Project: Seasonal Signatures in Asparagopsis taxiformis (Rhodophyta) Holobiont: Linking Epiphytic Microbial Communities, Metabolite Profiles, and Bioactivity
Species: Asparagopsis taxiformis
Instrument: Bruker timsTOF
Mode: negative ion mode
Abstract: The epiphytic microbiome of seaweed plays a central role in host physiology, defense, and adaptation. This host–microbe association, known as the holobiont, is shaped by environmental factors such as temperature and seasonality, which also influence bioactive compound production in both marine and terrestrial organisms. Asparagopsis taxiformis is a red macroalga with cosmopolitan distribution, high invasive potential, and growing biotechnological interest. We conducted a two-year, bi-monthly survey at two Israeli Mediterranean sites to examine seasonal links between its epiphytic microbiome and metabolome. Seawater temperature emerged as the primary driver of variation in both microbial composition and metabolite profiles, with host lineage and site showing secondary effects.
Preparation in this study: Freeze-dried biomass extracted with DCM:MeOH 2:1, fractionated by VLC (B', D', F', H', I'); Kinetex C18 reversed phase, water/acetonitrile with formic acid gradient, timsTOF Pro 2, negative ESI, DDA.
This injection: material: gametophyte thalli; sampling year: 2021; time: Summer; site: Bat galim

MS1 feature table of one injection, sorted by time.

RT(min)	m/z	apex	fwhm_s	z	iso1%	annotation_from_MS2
0.53	100.0043	6.9e3	5	-	-
0.53	390.7336	6.8e3	8	-	-
0.53	171.1030	6.1e3	5	-	-
0.53	185.0084	5.8e3	9	-	-
0.53	261.9601	5.8e3	10	-	-
0.53	115.0764	5.7e3	13	-	-
0.53	217.0357	5.5e3	7	-	-
0.56	299.0989	1.0e4	14	-	-
0.56	176.9813	9.9e3	8	-	-
0.56	346.7403	8.6e3	11	-	-
0.56	283.0293	8.6e3	10	-	-
0.56	335.0847	7.6e3	7	-	-
0.56	222.9289	6.1e3	7	-	-
0.56	311.0521	5.6e3	10	-	-
0.59	201.0257	1.6e5	15	1	18
0.59	187.0101	3.9e4	12	1	17
0.59	159.0152	1.9e4	10	1	14
0.59	348.7371	6.1e3	10	-	-
0.62	143.0202	1.8e4	14	1	17
0.62	157.0358	7.8e3	20	1	17
0.62	343.0377	7.3e3	9	-	-
0.62	172.9948	6.1e3	10	-	-
0.64	202.9877	1.8e4	19	-	-
0.64	174.9926	1.7e4	24	-	-
0.64	129.0046	5.6e3	10	-	-
0.67	217.0034	8.7e4	31	1	8
0.69	188.9055	7.4e3	17	-	-
2.80	176.9360	8.8e3	134	-	-
4.28	409.8374	6.6e3	23	-	-
4.50	188.9395	8.9e3	199	-	-
4.73	143.1078	2.1e4	9	1	8
4.82	242.1764	3.5e4	9	1	15	C13H24NO3-
4.87	209.1549	5.9e3	12	-	-
4.93	156.0666	2.3e4	9	1	8
4.99	236.0964	3.3e4	8	1	11
5.05	181.1348	2.5e4	9	1	12
5.07	533.2244	8.1e3	7	1	28
5.10	329.2337	1.7e4	20	1	20
5.14	190.0511	7.5e3	7	-	-
5.18	209.0855	5.0e4	9	1	9
5.22	207.0698	1.7e4	11	1	11
5.22	349.2021	8.1e3	19	-	-
5.25	294.8437	8.4e3	8	-	-
5.28	327.2181	5.9e3	13	-	-
5.32	219.0697	7.5e3	13	-	-
5.36	281.1761	8.0e3	10	1	23
5.38	239.0779	2.0e4	32	-	-
5.42	418.1998	5.2e4	8	1	25
5.44	351.2175	8.1e3	22	1	26
5.47	209.0856	3.2e4	9	-	-
5.47	369.2285	8.5e3	8	1	22
5.49	293.1763	1.4e5	7	1	21	C17H25O4-
5.49	157.1236	1.3e5	7	1	11
5.49	236.1056	4.1e4	7	1	15
5.49	221.1548	2.5e4	7	1	14
5.51	164.0720	6.9e3	8	-	-
5.54	329.2337	1.5e4	9	-	-
5.54	343.2496	9.7e3	11	1	23
5.54	156.0669	6.0e3	14	-	-
5.57	221.0856	3.1e4	11	1	12
5.65	223.1013	4.0e4	8	1	10
5.65	492.5944	1.3e4	7	-	-
5.65	494.5924	1.3e4	7	-	-
5.65	496.5903	7.3e3	7	-	-
5.65	490.5962	6.8e3	7	-	-
5.67	233.9426	6.4e3	7	-	-
5.80	172.9434	9.5e3	8	-	-
5.80	243.1609	6.2e3	6	-	-
5.82	249.1168	2.5e4	7	1	13
5.82	170.9453	9.1e3	7	-	-
5.82	366.9045	6.0e3	7	-	-
5.84	219.1393	4.5e5	6	1	16
5.86	265.1814	6.7e3	9	-	-
5.92	235.1013	1.6e4	8	-	-
5.95	237.1169	1.2e4	8	-	-
5.95	339.2184	6.4e3	8	-	-
5.97	241.1814	6.6e3	12	-	-
5.99	251.1327	1.0e4	7	-	-
6.05	335.2232	1.4e4	24	-	-	C20H31O4-
6.05	393.2317	7.8e3	7	-	-
6.07	171.1392	1.0e5	6	1	12
6.08	195.1394	1.0e4	6	-	-
6.08	333.2076	7.0e3	51	1	21
6.11	397.2596	1.4e4	7	1	29
6.13	218.9316	2.6e4	6	-	-
6.15	291.1606	9.9e3	14	1	18
6.17	299.2232	7.0e3	17	1	22
6.19	277.1811	2.5e4	7	1	21
6.21	572.5028	6.7e4	7	1	6
6.21	570.5049	5.3e4	7	-	-
6.21	318.7438	2.7e4	7	-	-
6.21	320.7416	2.5e4	7	-	-
6.21	568.5066	2.1e4	7	-	-
6.21	576.4989	1.9e4	7	-	-
6.21	316.7456	9.5e3	7	-	-
6.21	265.1814	8.1e3	12	1	16
6.21	322.7398	8.0e3	7	-	-
6.21	206.1552	6.1e3	7	-	-
6.24	331.1916	9.6e3	10	-	-
6.24	363.2180	5.8e3	8	-	-
6.26	313.1577	4.2e4	12	1	17
6.26	251.1324	2.6e4	8	1	13
6.26	221.1549	1.1e4	8	-	-
6.26	277.1449	6.7e3	7	-	-
6.29	235.1216	1.8e4	7	-	-
6.32	311.2231	2.4e4	9	1	18
6.34	269.2124	1.5e4	8	1	20
6.34	313.1811	1.2e4	6	-	-
6.34	305.1760	7.3e3	12	-	-
6.38	397.2596	7.1e3	9	1	29
6.40	315.2543	3.7e4	5	1	21
6.42	315.1966	1.1e4	5	1	23
6.42	313.2387	1.1e4	15	-	-
6.42	309.2074	7.2e3	11	1	25
6.46	259.1916	1.7e4	49	1	19
6.46	655.3003	6.4e3	5	-	-
6.47	267.1968	1.3e4	11	1	17
6.49	293.2121	6.2e3	13	-	-
6.51	277.1840	1.2e4	12	1	22
6.53	669.3159	1.2e4	6	1	31
6.53	255.1968	6.5e3	12	-	-
6.57	321.2198	6.7e3	6	-	-
6.59	185.1547	1.2e4	6	-	-
6.59	271.2282	1.1e4	18	-	-
6.59	257.1548	8.5e3	7	-	-
6.61	527.2533	2.1e4	5	1	24
6.63	445.1867	4.7e4	7	1	26
6.63	317.2125	1.8e4	10	1	26
6.63	265.1085	8.3e3	7	-	-
6.63	431.1710	5.7e3	7	-	-
6.66	297.1531	3.5e4	9	1	19
6.68	265.1481	1.4e5	7	1	14
6.68	334.2063	7.5e3	6	-	-
6.70	298.2390	1.3e4	7	1	20
6.74	291.1989	1.3e4	18	1	19
6.76	283.2280	8.6e3	9	1	21
6.78	295.2281	1.7e4	9	1	21	C18H31O3-
6.80	767.4069	1.1e4	7	1	41
6.80	267.1969	9.5e3	6	-	-
6.83	211.1340	3.3e4	5	1	14	C12H19O3-
6.83	167.1441	9.0e3	5	-	-
6.85	269.2124	8.2e4	10	1	17	C16H29O3-
6.87	594.9634	7.0e3	5	-	-
6.87	477.1144	6.2e3	8	-	-
6.89	311.1689	1.1e5	9	1	20
6.89	355.2492	2.4e4	7	1	20	C20H35O5-
6.89	281.2126	9.3e3	19	1	21
6.89	312.2548	6.4e3	9	-	-
6.92	485.2757	1.2e4	12	1	27
6.92	270.1408	8.1e3	9	2	35
6.92	545.2970	7.1e3	11	1	26
6.94	433.2596	1.9e4	9	1	27
6.94	351.2212	9.5e3	8	-	-
6.94	285.2072	8.2e3	24	-	-
6.94	589.3233	7.9e3	6	-	-
6.94	247.1706	7.3e3	6	-	-
6.94	279.1636	6.3e3	10	-	-
6.97	309.1744	6.4e4	6	1	17
6.97	293.2126	3.8e4	12	1	19
6.97	357.2644	1.2e4	8	1	22
6.99	326.2701	1.0e4	8	-	-
7.02	305.2154	8.4e3	16	1	26
7.05	317.2127	3.9e4	9	1	23
7.05	344.8284	3.5e4	7	-	-
7.05	481.2576	3.2e4	9	1	25
7.08	199.1706	2.2e6	7	1	13
7.08	555.2851	4.7e5	9	1	29	C25H47O11S-
7.08	277.1491	8.4e4	7	2	31
7.08	353.2011	4.3e4	9	1	18
7.08	577.2672	2.0e4	9	1	24
7.08	278.1487	1.1e4	7	-	-
7.08	599.2492	6.8e3	11	1	28
7.11	297.2440	7.1e4	12	1	22	C18H33O3-
7.11	591.3392	1.5e4	5	-	-
7.11	661.3811	7.8e3	12	1	35
7.11	639.3163	6.2e3	7	-	-
7.14	325.1848	1.2e5	10	1	21
7.14	271.2283	3.6e4	7	1	19
7.14	709.3484	8.9e3	7	-	-
7.17	483.2733	7.0e4	7	1	24	LPG 16:0, C22H45O9P [M-H]-
7.17	340.2862	2.7e4	7	-	-
7.17	397.2270	2.1e4	7	-	-
7.17	312.2549	1.9e4	7	-	-
7.20	605.3553	3.2e4	7	1	30
7.20	287.2232	2.7e4	46	1	18	C16H31O4-
7.20	362.2372	1.4e4	7	-	-
7.20	487.2917	5.7e3	13	-	-
7.23	293.1795	6.0e4	8	1	18
7.23	421.2267	2.2e4	7	-	-
7.23	441.2531	7.9e3	7	-	-
7.25	326.2706	4.0e4	8	1	20
7.25	284.1566	1.2e4	8	2	32
7.25	343.1919	1.1e4	7	-	-
7.25	385.2600	9.5e3	7	-	-
7.28	459.2758	8.9e3	10	1	28
7.28	355.2856	6.7e3	6	-	-
7.31	283.2284	1.8e5	10	1	19	C17H31O3-
7.31	249.1864	1.3e5	6	1	17
7.31	295.2284	1.1e5	10	1	19	C18H31O3-
7.33	435.2756	1.9e4	10	1	26	C25H39O6-
7.33	366.3015	9.1e3	6	-	-
7.36	299.2598	4.5e4	8	1	20
7.39	653.3760	5.5e4	6	1	31
7.39	713.3968	4.3e4	6	1	37
7.39	699.3809	1.5e4	6	1	31
7.39	675.3575	8.4e3	7	1	33
7.39	114.9263	6.0e3	5	-	-
7.41	339.2003	7.9e4	10	1	24
7.41	411.2753	9.9e3	9	1	32	C23H39O6-
7.41	352.2860	6.5e3	7	-	-
7.46	225.1862	1.4e4	8	1	17
7.46	463.2915	8.3e3	8	1	25
7.46	523.3123	7.9e3	8	1	32
7.48	285.2437	1.7e4	7	1	19
7.48	602.3464	7.7e3	8	1	34
7.50	337.2059	2.9e4	6	-	-
7.50	537.3071	7.9e3	10	1	45
7.50	597.3284	6.2e3	10	1	48
7.52	313.2387	3.0e4	6	1	16
7.52	243.1968	2.4e4	48	-	-	C14H27O3-
7.52	657.3856	1.7e4	8	1	39
7.52	489.3074	1.3e4	13	1	34
7.52	549.3284	1.1e4	13	1	28
7.52	705.3521	1.0e4	8	1	42
7.56	213.1862	2.9e4	8	1	15
7.56	583.3150	9.7e3	8	1	30
7.56	485.2903	9.2e3	8	1	28
7.56	333.2202	6.0e3	7	-	-
7.58	354.3015	3.3e4	7	1	24
7.58	437.2909	2.6e4	10	1	25
7.58	461.2909	2.5e4	8	1	30
7.58	340.2863	1.8e4	8	-	-	C20H38NO3-
7.58	719.3682	1.2e4	7	1	36
7.64	381.2317	1.6e4	6	-	-
7.64	327.2545	1.2e4	6	-	-
7.66	275.2021	5.1e4	8	1	17
7.66	473.2829	3.8e4	8	1	30
7.66	339.2542	1.1e4	8	1	23
7.66	377.1698	1.1e4	8	1	19
7.69	297.2438	1.6e6	8	1	20	C18H33O3-
7.69	369.3012	2.0e5	8	1	23	C22H41O4-
7.69	313.2389	2.9e4	8	1	19
7.69	337.2371	7.1e3	9	-	-
7.71	425.2581	9.7e3	4	-	-
7.71	459.3122	8.2e3	6	-	-
7.71	554.3470	6.9e3	7	1	28
7.71	321.2434	6.3e3	12	-	-
7.74	319.2280	6.9e4	9	1	23
7.74	340.2860	1.1e4	7	1	28
7.74	321.2109	7.9e3	6	-	-
7.76	251.2018	5.4e4	10	1	17
7.79	368.3171	8.5e4	6	-	-	C22H42NO3-
7.79	623.4168	3.6e4	6	1	42
7.81	299.2020	3.8e5	7	1	22
7.81	363.1856	7.3e3	6	-	-
7.81	463.3059	5.6e3	10	1	28
7.83	325.2751	7.2e3	8	-	-
7.83	539.3226	6.9e3	11	-	-
7.83	599.3439	5.6e3	12	1	35
7.85	299.2594	3.6e4	7	1	20
7.85	413.2914	1.2e4	7	1	24	C23H41O6-
7.85	487.3065	1.1e4	7	1	34
7.88	233.1550	9.6e3	7	-	-
7.88	257.2127	7.3e3	46	-	-
7.88	580.3620	6.3e3	8	-	-
7.90	603.3394	5.5e3	7	-	-
7.92	239.2020	2.3e4	12	1	18
7.92	394.3328	1.4e4	7	1	26
7.94	415.3222	1.6e4	8	1	33
7.94	309.2440	7.2e3	10	1	24
7.97	327.2908	2.9e4	6	1	25
7.97	419.2804	2.4e4	10	1	27
7.99	491.3227	1.9e5	8	1	27
7.99	551.3438	1.8e5	7	1	29
7.99	537.3283	6.9e4	7	1	29
7.99	527.2995	1.5e4	12	1	34
7.99	439.3066	6.5e3	11	1	41
8.02	301.2175	5.1e5	7	1	22
8.02	255.2333	7.8e4	10	1	17
8.02	447.2750	1.4e4	7	-	-
8.02	513.3046	1.2e4	14	1	28
8.06	227.2018	1.8e6	7	1	15
8.06	557.4970	1.0e4	7	-	-
8.08	467.3742	1.8e4	9	1	32
8.08	623.3201	9.0e3	7	-	-
8.08	323.2595	7.5e3	14	1	25
8.08	627.2969	5.7e3	7	-	-
8.14	277.2176	1.7e5	7	1	20
8.14	311.2593	2.0e4	10	-	-
8.14	383.3168	1.4e4	8	-	-
8.14	341.2699	1.3e4	7	-	-
8.14	250.1453	8.4e3	7	-	-
8.14	393.2646	7.1e3	14	-	-
8.14	443.3018	6.7e3	8	-	-
8.14	803.4435	5.6e3	8	-	-
8.17	863.4639	7.8e3	8	1	47
8.20	327.2908	5.0e4	8	1	23
8.20	403.0039	9.0e3	6	-	-
8.20	402.0057	8.0e3	6	-	-
8.20	517.3386	6.0e3	12	-	-
8.22	493.3560	1.1e4	8	1	36
8.22	451.2068	7.8e3	9	-	-
8.22	453.2041	7.1e3	9	-	-
8.22	666.0590	6.5e3	6	-	-
8.22	489.1817	6.0e3	8	-	-
8.24	431.3013	4.9e4	6	1	25
8.24	417.2855	2.3e4	8	1	26
8.24	645.3854	8.1e3	6	-	-
8.27	493.2988	8.0e3	8	-	-
8.27	675.4322	6.9e3	6	-	-
8.30	205.1598	1.7e5	6	1	15
8.30	508.3306	1.0e4	6	-	-
8.30	577.3593	5.9e3	14	-	-
8.32	253.2173	5.4e5	11	1	18
8.32	449.3302	7.2e4	6	1	26
8.32	471.3480	2.8e4	8	1	33
8.32	272.2315	7.8e3	54	-	-
8.32	583.5125	6.0e3	11	1	44
8.35	439.3213	1.7e4	6	1	32	C29H43O3-
8.35	536.3623	8.4e3	6	-	-
8.38	493.3560	1.3e4	8	-	-
8.40	271.2282	4.2e4	54	-	-	C16H31O3-
8.42	396.3480	1.3e4	6	-	-
8.42	495.3150	1.2e4	7	1	32
8.45	229.1599	5.4e4	8	1	18
8.45	475.3459	4.3e4	8	1	30
8.48	303.2330	5.4e5	8	1	23
8.48	281.2486	1.3e4	17	1	20
8.48	259.2431	6.4e3	6	-	-
8.50	108.9965	1.0e4	6	-	-
8.50	871.4877	6.9e3	14	1	55
8.53	241.2174	6.4e5	6	1	17
8.53	325.2754	2.6e4	10	1	20
8.53	463.2888	2.1e4	6	1	32
8.53	481.3533	9.8e3	6	-	-
8.53	571.5127	9.6e3	8	1	45
8.53	507.3148	6.1e3	17	1	37
8.53	689.4478	5.9e3	7	-	-
8.55	301.2175	1.0e5	10	1	21
8.55	478.3078	8.1e3	7	-	-
8.58	279.2333	2.8e5	9	1	19
8.58	353.3064	2.9e4	7	1	26
8.58	369.2649	1.2e4	7	-	-	C21H37O5-
8.61	371.2915	6.1e3	7	-	-
8.64	397.3325	8.5e4	7	1	26	C24H45O4-
8.64	341.3066	2.4e4	7	-	-
8.64	545.3883	1.6e4	7	-	-
8.64	385.3076	1.5e4	9	-	-
8.64	433.3324	1.2e4	9	1	31
8.64	686.4306	1.0e4	9	1	37
8.64	509.3305	9.9e3	9	-	-
8.64	409.3323	6.2e3	11	-	-
8.67	427.3795	2.0e4	7	-	-
8.67	327.2913	1.0e4	9	-	-
8.67	479.3380	9.8e3	9	-	-
8.67	393.3015	8.4e3	7	-	-
8.70	329.2492	2.9e4	7	-	-
8.70	484.3061	8.4e3	6	-	-
8.73	477.3047	1.8e5	7	1	30
8.73	465.3048	1.1e5	7	1	34
8.73	477.3624	7.7e4	7	1	28
8.76	305.1978	4.5e4	39	1	23
8.76	669.4585	2.2e4	7	1	37
8.76	683.4376	7.0e3	7	-	-
8.79	267.2333	8.7e4	13	1	19
8.79	412.3436	1.2e4	7	-	-
8.79	655.4429	1.0e4	7	-	-
8.79	352.3223	9.6e3	7	-	-
8.79	576.4312	6.9e3	8	-	-
8.83	351.2908	1.5e4	8	1	25
8.83	637.4323	9.8e3	11	1	38
8.83	467.3192	8.7e3	6	-	-
8.83	623.4167	5.6e3	24	1	46
8.89	479.3201	2.9e5	8	1	30
8.89	305.2490	6.5e4	8	1	23
8.89	701.4116	3.8e4	9	1	41
8.89	687.3960	2.2e4	8	-	-
8.89	641.3909	1.4e4	8	1	39
8.92	447.3478	2.3e4	8	-	-
8.92	462.3585	5.9e3	6	-	-
8.95	491.3200	1.7e5	7	1	32
8.95	715.4275	1.6e4	7	-	-
8.95	423.3476	1.5e4	7	1	31
8.98	590.4458	5.9e4	7	1	36
8.98	329.2885	3.8e4	75	1	28
8.98	785.4507	3.1e4	7	1	48
8.98	855.4930	2.1e4	28	1	47
8.98	547.4043	1.5e4	9	-	-
8.98	690.2835	1.3e4	34	1	30
8.98	549.3833	1.2e4	9	-	-
8.98	887.4187	5.6e3	7	-	-
9.01	255.2332	8.3e6	7	1	17
9.01	585.5281	7.3e4	7	1	43
9.01	811.4645	4.0e4	9	1	47
9.01	809.4662	1.8e4	7	1	48
9.01	667.4094	1.4e4	7	-	-
9.01	377.3054	1.3e4	7	-	-
9.01	729.6249	9.0e3	9	1	54
9.01	397.2751	8.8e3	35	-	-
9.01	561.4379	8.5e3	7	1	50
